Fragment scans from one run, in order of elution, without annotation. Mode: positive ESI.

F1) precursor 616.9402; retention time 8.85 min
|mz|intensity|
|---:|---:|
|115.1119|11|
|117.0894|10|
|173.1521|16|
|174.1606|5|
|175.1324|4|
|231.1939|9|
|233.1756|6|
|289.2323|5|
|309.2031|4|
|347.2773|4|
|356.7823|4|
|503.2959|3|
|597.9517|5|
|608.4172|20|
|608.9214|15|
|609.4204|6|
|609.9357|4|
|611.9684|26|
|612.4741|10|
|612.9393|4|
|613.4286|14|
|613.9340|9|
|614.4461|5|
|616.9333|100|

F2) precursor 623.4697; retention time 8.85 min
|mz|intensity|
|---:|---:|
|115.1108|5|
|117.0899|2|
|173.1525|8|
|174.1531|2|
|175.1341|2|
|231.1953|5|
|233.1731|4|
|270.2271|2|
|278.2273|2|
|284.2420|2|
|289.2343|4|
|298.7383|2|
|301.2245|2|
|327.7639|2|
|347.2794|2|
|371.2949|2|
|405.3209|3|
|429.2778|2|
|508.4296|2|
|582.9020|2|
|597.9603|4|
|598.4620|2|
|600.4273|2|
|611.8417|2|
|611.9664|13|
|612.4701|10|
|612.9724|5|
|619.4030|2|
|619.9114|7|
|620.4140|8|
|620.4852|100|
|620.9149|5|
|620.9859|91|
|621.4199|3|
|621.4868|46|
|623.4623|48|

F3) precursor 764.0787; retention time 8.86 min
|mz|intensity|
|---:|---:|
|115.0750|10|
|115.1121|24|
|117.0906|28|
|118.0942|7|
|173.1536|100|
|174.1542|18|
|175.1303|36|
|176.1346|11|
|177.1386|6|
|231.1479|8|
|231.1942|67|
|232.1938|15|
|233.1717|26|
|249.2098|6|
|289.2379|20|
|290.2295|10|
|290.7395|7|
|291.2172|15|
|307.2484|8|
|347.2723|10|
|348.2727|8|
|349.2563|11|
|407.2999|13|
|502.3816|8|
|523.3701|13|
|532.8654|7|
|581.4322|9|
|610.4337|6|
|611.4175|14|
|611.9146|10|
|612.4263|9|
|618.4691|6|
|639.4641|8|
|640.4690|7|
|760.1019|8|

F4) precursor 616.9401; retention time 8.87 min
|mz|intensity|
|---:|---:|
|115.1105|9|
|117.0895|4|
|173.1530|14|
|231.1953|6|
|232.2025|2|
|233.1707|2|
|251.0554|2|
|251.1592|2|
|291.2308|2|
|309.2053|2|
|342.2762|2|
|347.2746|3|
|597.9532|4|
|598.4658|3|
|608.4169|15|
|608.9214|5|
|609.4197|4|
|611.9723|14|
|612.4709|6|
|612.9286|3|
|613.4305|7|
|613.9282|4|
|613.9799|4|
|616.9332|100|

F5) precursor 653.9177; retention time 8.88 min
|mz|intensity|
|---:|---:|
|129.0963|7|
|150.0543|8|
|173.1517|19|
|261.1054|8|
|339.2900|23|
|357.2932|11|
|397.2277|8|
|474.7993|8|
|531.3821|7|
|546.6855|9|
|573.4313|25|
|574.4398|18|
|593.9025|10|
|594.3822|8|
|598.4510|8|
|610.4067|7|
|611.4225|100|
|611.9264|61|
|612.4286|36|
|612.9252|22|
|618.2615|8|
|619.4009|7|
|620.4124|13|
|621.5366|8|
|622.4409|8|
|627.4048|8|
|627.8942|7|
|628.3921|10|
|628.8951|19|
|629.3953|10|
|639.5550|8|
|647.9949|10|
|651.4062|11|
|651.4861|19|
|652.1212|8|
|653.9182|18|

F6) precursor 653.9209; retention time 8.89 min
|mz|intensity|
|---:|---:|
|118.0854|8|
|173.1498|8|
|177.1095|8|
|195.0916|8|
|231.1691|8|
|231.2114|8|
|265.2465|9|
|339.1819|8|
|339.2885|54|
|340.2867|9|
|389.1970|9|
|465.3506|8|
|513.3044|8|
|562.8310|8|
|573.4348|23|
|574.4452|16|
|594.3883|8|
|603.5320|33|
|611.4216|100|
|611.5367|8|
|611.9233|85|
|612.4272|51|
|613.4210|8|
|619.9134|10|
|621.5497|32|
|622.5488|9|
|625.4452|10|
|627.4159|12|
|627.4556|8|
|628.3754|15|
|628.4106|10|
|650.4688|9|
|651.4006|8|
|651.8990|11|
|651.9963|13|
|652.3885|10|

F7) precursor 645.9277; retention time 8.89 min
|mz|intensity|
|---:|---:|
|117.0850|6|
|121.1009|7|
|141.1619|6|
|221.0411|6|
|231.1963|6|
|240.1662|6|
|249.0621|9|
|260.1456|6|
|272.1919|7|
|289.2025|6|
|327.7641|6|
|337.1126|7|
|344.1577|7|
|544.0017|6|
|551.4698|10|
|568.4825|12|
|597.9520|10|
|598.4576|8|
|598.9477|6|
|599.2925|6|
|611.1583|6|
|611.4207|100|
|611.9213|87|
|612.4240|54|
|612.9328|9|
|613.4319|9|
|617.4459|7|
|619.4030|9|
|620.8983|6|
|624.4164|7|
|625.9098|10|
|626.9218|11|
|627.4178|7|
|634.4635|12|
|636.4292|6|
|642.9813|9|

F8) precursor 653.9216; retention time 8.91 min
|mz|intensity|
|---:|---:|
|109.1047|6|
|133.0862|7|
|173.1497|6|
|175.1279|9|
|185.1575|6|
|231.1891|10|
|247.0405|9|
|284.2115|8|
|300.1072|7|
|309.2792|6|
|337.1011|6|
|339.2872|67|
|339.9987|6|
|349.2550|6|
|357.2973|7|
|388.2206|6|
|445.2779|8|
|513.2996|7|
|572.3225|6|
|573.4318|39|
|574.4369|19|
|575.4415|6|
|597.9478|9|
|603.5366|13|
|611.4241|100|
|611.9201|78|
|612.4258|27|
|619.4046|12|
|619.9001|7|
|622.9363|10|
|628.4452|7|
|629.3837|10|
|630.3982|10|
|639.5502|18|
|651.4830|8|
|653.9151|43|

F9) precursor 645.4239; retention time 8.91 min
|mz|intensity|
|---:|---:|
|173.1486|7|
|175.0989|4|
|202.0305|5|
|238.9198|4|
|291.2293|4|
|403.2212|5|
|494.2239|5|
|518.8640|5|
|556.4435|4|
|568.4783|12|
|569.4698|11|
|573.8837|5|
|596.8027|5|
|597.9520|4|
|598.4603|4|
|598.9563|8|
|611.4239|100|
|611.6002|5|
|611.9259|62|
|612.4239|39|
|612.9211|12|
|613.4371|5|
|625.9088|12|
|626.4147|9|
|626.9116|5|
|628.4067|5|
|631.5055|5|
|634.9625|4|
|641.8979|4|
|641.9798|4|
|642.0964|6|
|642.4093|7|
|642.4870|12|
|642.9801|6|
|643.4789|10|
|645.4201|8|

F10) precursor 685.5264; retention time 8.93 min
|mz|intensity|
|---:|---:|
|115.0752|21|
|137.1305|10|
|157.1203|33|
|175.1338|16|
|294.6867|10|
|464.8529|10|
|534.3713|11|
|549.4171|10|
|605.3688|12|
|611.4253|77|
|611.9204|100|
|612.4297|35|
|612.9324|9|
|618.3994|10|
|644.4532|11|
|646.4163|9|
|646.8965|9|
|647.3973|19|
|677.0035|20|
|677.5059|15|
|678.0135|10|
|678.4433|9|
|681.4888|9|
|682.5480|10|
|682.8813|11|
|682.9904|13|
|683.3959|9|
|683.4835|23|
|683.8431|10|
|683.8864|10|
|683.9774|9|

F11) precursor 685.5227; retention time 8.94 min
|mz|intensity|
|---:|---:|
|99.0763|7|
|115.0752|9|
|117.0899|8|
|157.1202|22|
|215.1660|6|
|233.1785|5|
|597.9453|4|
|611.4244|26|
|611.9307|17|
|612.4261|18|
|612.9241|7|
|619.9137|5|
|677.0037|9|
|677.5087|9|
|678.0085|6|
|680.1002|4|
|681.8860|4|
|682.3893|4|
|682.9833|17|
|683.3909|7|
|683.4894|10|
|683.9880|5|
|685.5151|100|

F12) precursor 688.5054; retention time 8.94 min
|mz|intensity|
|---:|---:|
|115.0747|11|
|117.0897|12|
|133.0889|6|
|157.1207|20|
|158.1262|7|
|215.1595|9|
|231.1933|6|
|269.1693|7|
|291.2143|7|
|322.2195|7|
|611.4263|26|
|611.9286|17|
|612.4320|17|
|612.5037|9|
|653.9043|5|
|656.4386|5|
|676.9951|8|
|677.5079|11|
|677.6345|5|
|678.0015|9|
|679.4700|7|
|679.9669|5|
|680.1520|5|
|684.8853|7|
|685.4508|8|
|685.5151|100|
|686.0156|99|
|686.5165|51|
|688.4968|64|

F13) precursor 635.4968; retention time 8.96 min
|mz|intensity|
|---:|---:|
|101.0959|4|
|115.1117|9|
|117.0920|6|
|133.0635|3|
|173.1527|14|
|175.1300|4|
|199.1320|4|
|231.1930|7|
|233.1707|4|
|243.1764|3|
|270.7173|3|
|271.2213|3|
|272.7003|3|
|289.2394|4|
|291.2188|4|
|319.2426|3|
|328.7832|3|
|365.2967|3|
|386.8117|3|
|405.3186|4|
|598.4473|6|
|599.4578|4|
|626.9775|13|
|627.4727|16|
|627.9809|9|
|629.4511|8|
|629.9557|7|
|635.4886|100|

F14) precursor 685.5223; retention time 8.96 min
|mz|intensity|
|---:|---:|
|115.0751|7|
|117.0886|10|
|157.1207|24|
|158.1269|7|
|175.1303|7|
|215.1645|6|
|233.1722|6|
|273.2059|6|
|290.7221|8|
|371.2439|6|
|377.7855|5|
|396.2729|5|
|429.2810|5|
|610.4040|5|
|611.4258|22|
|611.9257|10|
|612.4219|13|
|621.4133|5|
|677.0070|17|
|677.5017|15|
|678.5112|6|
|680.7271|6|
|681.5016|7|
|682.4725|5|
|682.8936|5|
|682.9775|16|
|683.4873|14|
|683.9768|11|
|685.5140|100|

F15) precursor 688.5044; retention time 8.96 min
|mz|intensity|
|---:|---:|
|101.0959|3|
|117.0885|7|
|157.1227|16|
|215.1631|7|
|262.2082|3|
|273.2075|5|
|311.2894|4|
|407.3156|4|
|487.3217|3|
|611.4214|16|
|611.9213|8|
|612.0477|3|
|612.4080|5|
|619.4110|5|
|675.7822|4|
|676.9966|7|
|677.5002|10|
|679.4708|4|
|684.9977|5|
|685.4502|4|
|685.5123|100|
|686.0148|53|
|686.5179|42|
|686.8044|5|

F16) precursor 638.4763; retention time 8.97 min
|mz|intensity|
|---:|---:|
|115.1108|12|
|117.0892|11|
|173.1523|9|
|175.1297|3|
|214.1531|4|
|231.1931|6|
|233.1797|7|
|241.1983|4|
|269.7206|7|
|327.7607|5|
|348.2868|4|
|356.7743|6|
|360.2603|3|
|369.2726|4|
|385.7950|4|
|598.4531|5|
|601.4258|4|
|611.4256|3|
|611.9260|6|
|618.4670|3|
|626.9735|15|
|627.4766|20|
|627.9819|9|
|628.4723|6|
|629.4531|10|
|630.4544|5|
|634.9989|4|
|635.4889|75|
|635.9899|100|
|636.4924|60|
|638.4688|58|

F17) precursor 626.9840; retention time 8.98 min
|mz|intensity|
|---:|---:|
|115.1090|60|
|117.0905|16|
|173.1526|66|
|174.1536|16|
|175.1298|16|
|231.1933|38|
|233.1723|32|
|241.2112|15|
|269.7158|46|
|270.2128|22|
|291.2244|29|
|298.7351|20|
|299.2382|19|
|327.7603|19|
|328.2623|24|
|347.2746|28|
|502.3983|14|
|522.4017|14|
|597.9470|22|
|607.5103|14|
|619.1176|20|
|619.4460|15|
|619.8727|15|
|622.9611|21|
|623.4601|100|
|623.9618|63|
|624.4611|45|
|624.5407|20|
|624.7874|21|
|625.1280|27|
|625.4620|20|

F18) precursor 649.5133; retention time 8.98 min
|mz|intensity|
|---:|---:|
|136.1218|8|
|157.1274|8|
|190.9975|8|
|262.7136|10|
|280.1767|8|
|283.2601|13|
|286.1888|8|
|289.2321|12|
|291.2221|8|
|310.2809|9|
|330.2300|8|
|337.1014|18|
|338.0983|9|
|356.7786|9|
|541.3190|8|
|598.4490|8|
|611.4282|13|
|611.9202|38|
|612.9341|9|
|625.4390|8|
|625.8998|8|
|626.4166|14|
|637.9553|8|
|641.4887|9|
|641.9762|12|
|645.8392|8|
|645.9561|27|
|646.4481|29|
|646.7913|7|
|647.4113|10|
|647.4451|25|
|647.4826|15|
|647.9521|13|
|649.5038|100|

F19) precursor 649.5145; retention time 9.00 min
|mz|intensity|
|---:|---:|
|115.1098|26|
|117.0870|24|
|134.0952|26|
|173.1516|69|
|177.1069|23|
|177.1330|24|
|219.9986|24|
|280.1906|28|
|284.1544|27|
|291.2226|24|
|299.2523|24|
|311.2900|37|
|312.2942|28|
|337.0996|83|
|338.1068|65|
|342.2751|23|
|365.7563|24|
|473.8588|24|
|538.3952|22|
|611.9150|29|
|612.4211|23|
|612.9526|28|
|627.4397|24|
|628.0922|26|
|640.9926|84|
|641.2935|24|
|641.4937|32|
|641.9902|42|
|645.9611|27|
|646.1023|27|
|646.4554|94|
|646.9634|100|
|647.4439|54|

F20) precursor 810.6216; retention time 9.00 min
|mz|intensity|
|---:|---:|
|115.0756|13|
|115.1119|23|
|116.0824|8|
|116.1102|8|
|117.0907|30|
|157.1208|14|
|173.1535|33|
|174.1606|10|
|175.1329|12|
|186.1218|8|
|199.1695|12|
|212.1174|12|
|218.1888|10|
|231.1920|12|
|232.2022|11|
|233.1725|17|
|269.2471|12|
|283.2654|18|
|398.2698|9|
|447.2769|12|
|505.3358|8|
|521.2257|10|
|625.8372|8|
|700.1177|8|
|737.4848|8|
|775.3984|9|
|786.3264|11|
|801.0895|11|
|804.7358|10|
|807.4473|52|
|808.4531|22|
|810.6125|100|

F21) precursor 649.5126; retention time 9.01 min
|mz|intensity|
|---:|---:|
|115.0736|3|
|115.1087|5|
|117.0920|3|
|173.1527|7|
|175.1322|2|
|203.1625|2|
|227.1998|3|
|231.1950|4|
|233.1804|2|
|289.2411|2|
|296.8921|2|
|311.3091|2|
|337.1058|8|
|604.9511|2|
|612.4117|2|
|626.9754|3|
|627.4722|2|
|638.4435|3|
|640.9880|6|
|641.4916|8|
|641.9883|3|
|642.4844|3|
|644.3655|2|
|645.9515|10|
|646.4551|13|
|646.9541|9|
|647.4515|9|
|647.8992|2|
|647.9542|4|
|649.5036|100|

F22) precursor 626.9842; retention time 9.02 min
|mz|intensity|
|---:|---:|
|101.0955|4|
|115.1100|17|
|117.0895|15|
|173.1523|43|
|174.1559|4|
|175.1328|6|
|214.1530|10|
|231.1942|27|
|232.1988|5|
|233.1745|16|
|234.1770|4|
|243.1731|4|
|250.2003|4|
|261.2012|4|
|269.7173|16|
|270.2200|7|
|270.7174|4|
|272.1978|5|
|289.2362|8|
|291.2135|5|
|298.7410|22|
|299.2433|5|
|299.7434|6|
|301.2160|4|
|308.2432|4|
|309.2254|4|
|327.7584|14|
|328.2613|5|
|330.2362|5|
|347.2789|6|
|356.7814|8|
|385.8053|4|
|405.3203|7|
|414.8248|4|
|422.3450|4|
|626.9752|100|

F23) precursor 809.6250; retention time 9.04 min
|mz|intensity|
|---:|---:|
|115.1099|6|
|117.0902|10|
|157.1201|3|
|173.1552|15|
|174.1567|5|
|175.1341|9|
|185.2199|3|
|231.1922|5|
|232.1996|5|
|233.1775|5|
|271.7095|3|
|291.2146|6|
|311.2159|4|
|328.2645|3|
|365.7834|4|
|371.2424|5|
|372.2377|3|
|445.3039|3|
|447.2882|3|
|463.3796|3|
|483.3936|4|
|561.3837|5|
|640.4420|9|
|640.9443|11|
|651.9430|4|
|679.4666|5|
|725.4241|4|
|755.0834|3|
|771.9818|4|
|775.8534|3|
|801.5956|4|
|806.5545|5|
|806.9153|5|
|808.0712|6|
|809.6144|100|

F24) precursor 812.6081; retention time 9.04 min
|mz|intensity|
|---:|---:|
|115.1086|19|
|116.1146|6|
|117.0889|27|
|159.1338|7|
|173.1515|15|
|175.1315|9|
|185.1306|6|
|197.1100|7|
|213.2426|6|
|231.1930|14|
|233.1747|16|
|258.1197|6|
|272.1948|6|
|313.2020|13|
|337.0917|10|
|347.2607|7|
|357.7704|6|
|414.8133|7|
|640.4416|19|
|640.9498|21|
|641.9557|13|
|801.0900|14|
|801.6435|7|
|808.5879|9|
|809.2721|7|
|809.6164|100|
|809.7912|7|
|810.1154|89|
|810.4805|7|
|810.6163|92|

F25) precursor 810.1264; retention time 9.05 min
|mz|intensity|
|---:|---:|
|115.1111|12|
|117.0907|12|
|124.0836|4|
|133.0843|4|
|157.1166|5|
|173.1525|18|
|174.1544|4|
|175.1311|10|
|231.1966|8|
|233.1739|9|
|301.2141|6|
|369.2672|5|
|405.3362|4|
|611.9292|4|
|640.4442|12|
|640.9456|12|
|641.4407|10|
|654.0161|4|
|802.6630|4|
|806.2833|4|
|807.3857|4|
|807.4761|4|
|807.5323|4|
|808.4695|4|
|808.6041|4|
|810.1166|100|

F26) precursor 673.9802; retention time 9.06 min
|mz|intensity|
|---:|---:|
|115.1148|8|
|119.0683|7|
|173.1525|11|
|174.1533|13|
|215.1456|8|
|243.0681|7|
|243.9337|8|
|249.1155|8|
|250.1992|8|
|359.2575|7|
|365.1220|8|
|365.1470|9|
|436.9593|7|
|501.3037|7|
|611.4252|7|
|626.9853|13|
|627.9801|7|
|633.4210|7|
|639.7163|8|
|640.4415|100|
|640.9459|95|
|641.4453|31|
|641.9479|14|
|654.9302|7|
|655.4381|11|
|662.9390|7|
|662.9814|11|
|663.4955|12|
|663.9966|11|
|665.9591|7|
|670.4063|12|
|670.5162|7|
|670.9894|12|
|671.5071|23|
|671.9989|28|
|673.9756|31|

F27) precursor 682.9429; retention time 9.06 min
|mz|intensity|
|---:|---:|
|115.0758|7|
|115.1122|7|
|118.0897|6|
|133.0935|7|
|150.0542|6|
|341.3126|6|
|365.1353|8|
|414.8094|12|
|426.2206|6|
|454.2622|6|
|483.7873|6|
|514.8191|6|
|517.2715|6|
|612.4467|6|
|613.4361|6|
|617.4262|6|
|626.8980|8|
|640.4441|100|
|640.9445|52|
|641.4433|30|
|641.9507|26|
|647.4129|8|
|648.9415|9|
|649.4162|6|
|654.9418|7|
|657.4165|9|
|657.9268|15|
|658.4117|15|
|658.9092|10|
|663.4510|7|
|679.4044|6|
|679.5474|6|
|680.0136|11|
|680.5054|26|
|681.0004|17|
|681.4006|11|

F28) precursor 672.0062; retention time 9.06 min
|mz|intensity|
|---:|---:|
|101.1011|7|
|115.1106|6|
|163.1049|6|
|173.1546|7|
|214.1494|6|
|242.0679|6|
|269.7185|11|
|337.1205|6|
|386.2922|6|
|386.8746|8|
|490.3734|6|
|517.3258|6|
|626.9745|7|
|628.4770|6|
|629.4539|9|
|632.4706|6|
|637.9426|9|
|639.6435|6|
|640.4453|100|
|640.9448|86|
|641.4463|24|
|641.9478|18|
|648.4128|6|
|649.4329|6|
|662.7650|7|
|663.0021|8|
|663.4874|8|
|663.9759|6|
|664.0247|6|
|665.4907|9|
|668.9366|8|
|669.4243|24|
|669.5107|8|
|669.9351|9|
|670.4218|26|
|672.0030|28|

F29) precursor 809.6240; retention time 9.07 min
|mz|intensity|
|---:|---:|
|101.0960|5|
|115.1112|11|
|116.1082|4|
|117.0923|10|
|166.1250|4|
|173.1237|4|
|173.1529|7|
|175.1334|6|
|186.1057|5|
|195.1443|4|
|233.1750|6|
|283.2606|3|
|284.2654|4|
|289.2361|4|
|307.2548|3|
|309.2514|3|
|331.2104|4|
|424.4901|3|
|579.3503|3|
|640.4434|21|
|640.9444|17|
|641.4425|8|
|642.4395|3|
|720.9064|3|
|724.3874|3|
|725.4118|7|
|725.9228|6|
|741.8825|4|
|801.6028|5|
|805.8710|3|
|807.3568|4|
|807.8645|4|
|809.6149|100|

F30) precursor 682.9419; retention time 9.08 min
|mz|intensity|
|---:|---:|
|191.0033|6|
|259.2357|6|
|265.1818|5|
|275.0560|9|
|337.1024|9|
|365.1422|6|
|366.1372|6|
|483.2800|5|
|514.2868|5|
|590.8777|5|
|594.3771|6|
|627.4944|8|
|627.9924|6|
|633.3958|5|
|640.4464|100|
|640.8078|6|
|640.8782|5|
|640.9441|70|
|641.0104|7|
|641.4489|19|
|641.9468|13|
|648.4214|8|
|648.9357|10|
|655.4505|5|
|656.4377|12|
|657.4176|11|
|657.9155|7|
|658.9153|9|
|659.4421|9|
|665.6312|5|
|666.5219|5|
|679.9807|5|
|680.5042|5|
|680.5995|5|
|681.0145|26|
|682.9358|66|

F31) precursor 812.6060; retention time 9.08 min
|mz|intensity|
|---:|---:|
|115.1104|5|
|117.0907|11|
|157.1191|5|
|173.1517|13|
|175.1323|8|
|231.1936|6|
|233.1752|5|
|255.1532|5|
|269.7182|4|
|289.2354|5|
|313.1902|6|
|429.2716|5|
|503.3657|5|
|640.4423|27|
|640.9485|15|
|641.4523|8|
|641.9376|5|
|649.4377|4|
|682.9258|5|
|686.4037|5|
|686.8986|4|
|777.5379|4|
|794.5273|4|
|801.6002|4|
|802.0996|4|
|808.7701|4|
|809.5027|5|
|809.6153|88|
|810.1124|100|
|810.6203|46|
|810.8896|5|
|812.5959|55|

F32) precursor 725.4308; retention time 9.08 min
|mz|intensity|
|---:|---:|
|117.0872|5|
|215.1397|6|
|250.9073|6|
|266.1021|5|
|331.0332|6|
|572.2706|5|
|575.8766|5|
|622.4257|5|
|622.9218|5|
|640.2113|5|
|640.4435|100|
|640.6467|5|
|640.7574|5|
|640.9431|80|
|641.3011|4|
|641.4454|55|
|641.9484|13|
|642.4583|10|
|642.9411|7|
|648.4310|5|
|648.4907|6|
|652.4457|6|
|657.3934|5|
|674.4189|4|
|682.9209|6|
|688.9479|5|
|689.4177|5|
|701.4048|6|
|715.5054|6|
|718.4866|5|
|721.3969|5|
|721.7037|5|
|722.5377|8|
|722.9041|7|
|723.4352|5|
|723.5429|6|

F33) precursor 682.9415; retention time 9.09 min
|mz|intensity|
|---:|---:|
|263.1139|6|
|369.7450|6|
|374.1891|6|
|396.2060|7|
|397.1642|7|
|421.2237|6|
|534.3304|6|
|596.3662|9|
|597.8917|6|
|627.4837|7|
|627.9804|6|
|632.9908|7|
|640.4482|100|
|640.5363|8|
|640.7023|6|
|640.9447|95|
|641.4473|23|
|641.9462|20|
|642.4468|8|
|647.4262|6|
|648.4185|9|
|648.9310|9|
|651.9281|6|
|655.9266|8|
|656.4223|7|
|656.9596|9|
|657.4273|6|
|657.9162|12|
|658.9164|6|
|659.4135|6|
|672.5307|6|
|678.9237|6|
|679.4693|7|
|680.5275|8|
|681.0107|17|
|682.9338|76|

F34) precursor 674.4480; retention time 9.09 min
|mz|intensity|
|---:|---:|
|159.1353|4|
|173.1551|8|
|175.0702|5|
|202.1070|4|
|229.1415|4|
|231.1902|4|
|269.7077|4|
|299.2539|5|
|322.3051|4|
|362.1461|4|
|591.8933|4|
|626.9683|7|
|630.4518|4|
|639.3795|4|
|640.2645|4|
|640.4446|100|
|640.7778|4|
|640.9453|70|
|641.0466|4|
|641.4472|24|
|641.9522|13|
|646.4218|4|
|648.9307|4|
|654.9344|12|
|655.4301|9|
|655.9330|10|
|657.4017|4|
|663.4818|4|
|670.9252|6|
|670.9996|9|
|671.5046|9|
|672.0120|9|
|672.0977|4|
|672.4875|4|
|672.5045|6|
|674.4481|10|

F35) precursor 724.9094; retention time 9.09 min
|mz|intensity|
|---:|---:|
|107.9669|5|
|129.0963|5|
|131.1055|6|
|151.9525|5|
|177.0883|5|
|260.0655|5|
|409.2845|6|
|509.3797|5|
|545.9094|5|
|626.9727|5|
|629.9382|6|
|635.3189|7|
|637.4203|5|
|640.4445|100|
|640.7828|5|
|640.9459|98|
|641.3143|5|
|641.4480|35|
|641.9498|17|
|648.4291|12|
|656.4094|5|
|658.4011|8|
|663.4152|5|
|676.9044|5|
|677.4274|5|
|683.4335|5|
|684.4260|5|
|699.8401|5|
|721.2233|5|
|721.2941|9|
|721.4808|6|
|722.3289|6|
|722.3845|5|
|722.5406|5|
|722.9008|6|
|723.0278|5|

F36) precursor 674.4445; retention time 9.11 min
|mz|intensity|
|---:|---:|
|101.0560|8|
|117.0893|6|
|149.0671|7|
|192.9482|6|
|231.1273|9|
|231.1916|7|
|283.2674|10|
|327.7677|7|
|328.2610|7|
|361.8889|6|
|365.1450|7|
|385.2378|6|
|408.3197|6|
|484.3603|6|
|583.3868|6|
|600.9631|6|
|618.9586|7|
|626.9808|11|
|627.4744|6|
|627.9734|12|
|640.4472|100|
|640.9475|82|
|641.4478|47|
|641.9546|22|
|642.9386|9|
|654.9516|19|
|655.4296|8|
|657.9115|6|
|670.4236|12|
|670.9346|6|
|671.4893|9|
|671.9329|6|
|671.9999|9|
|672.4712|9|
|672.5078|12|
|674.4426|25|

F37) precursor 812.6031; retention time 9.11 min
|mz|intensity|
|---:|---:|
|115.1113|11|
|117.0902|8|
|157.1217|4|
|159.1364|3|
|173.1537|24|
|174.1542|6|
|175.1310|6|
|231.1923|4|
|233.1737|7|
|241.2057|3|
|272.1982|5|
|289.2329|4|
|341.9263|4|
|371.2343|4|
|423.3277|3|
|429.2855|4|
|640.4400|17|
|640.9424|10|
|641.9423|5|
|682.9368|4|
|710.2609|4|
|716.9315|4|
|737.5096|5|
|801.5975|5|
|802.1336|3|
|809.0515|3|
|809.4411|3|
|809.6146|89|
|809.8284|5|
|810.1187|100|
|810.3979|9|
|810.6179|55|
|810.8084|3|
|812.5958|41|

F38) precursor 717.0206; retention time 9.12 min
|mz|intensity|
|---:|---:|
|157.1216|21|
|175.1333|7|
|242.0576|9|
|358.2747|7|
|389.2402|7|
|407.3280|7|
|446.7467|8|
|604.9077|7|
|632.9307|7|
|633.0408|7|
|635.4792|7|
|636.5021|9|
|637.9577|16|
|638.4714|10|
|639.2186|7|
|640.4464|100|
|640.9477|73|
|641.4500|15|
|641.9527|11|
|642.4474|11|
|642.4644|7|
|648.4382|13|
|657.9268|11|
|675.4264|9|
|682.9554|7|
|683.4380|9|
|707.3762|10|
|713.4117|12|
|713.4967|8|
|714.5358|52|
|715.0370|32|
|717.0148|60|

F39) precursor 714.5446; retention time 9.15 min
|mz|intensity|
|---:|---:|
|117.0929|21|
|157.1220|26|
|173.1568|7|
|266.8320|7|
|308.2485|8|
|353.2381|8|
|374.0579|6|
|543.3846|8|
|640.4417|71|
|640.9413|65|
|641.4506|13|
|641.7119|8|
|641.9442|15|
|672.9269|6|
|677.5301|7|
|691.8937|9|
|706.0191|17|
|706.5824|7|
|710.4562|6|
|710.9026|8|
|711.4081|8|
|711.4779|7|
|711.8959|9|
|712.0046|21|
|712.2591|7|
|712.4391|6|
|712.5182|12|
|713.0120|8|
|714.5378|100|

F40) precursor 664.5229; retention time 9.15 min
|mz|intensity|
|---:|---:|
|115.1093|51|
|117.0875|100|
|173.1542|75|
|231.1945|51|
|233.1780|63|
|241.1977|30|
|327.1989|45|
|357.7589|41|
|369.2783|40|
|371.2600|30|
|380.7396|32|
|409.2639|32|
|467.3035|38|
|626.9771|55|
|627.4802|69|
|627.9792|56|
|640.4365|47|
|655.8012|32|
|655.9898|79|
|656.4871|53|
|656.9948|45|
|657.1580|32|
|657.4855|38|
|658.4838|32|
|660.1871|34|
|660.9791|33|
|661.4376|48|
|662.1860|58|
|662.5032|85|
|662.9957|34|

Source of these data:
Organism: Homo sapiens
Acquired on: maXis
Material: skin swab
Dataset: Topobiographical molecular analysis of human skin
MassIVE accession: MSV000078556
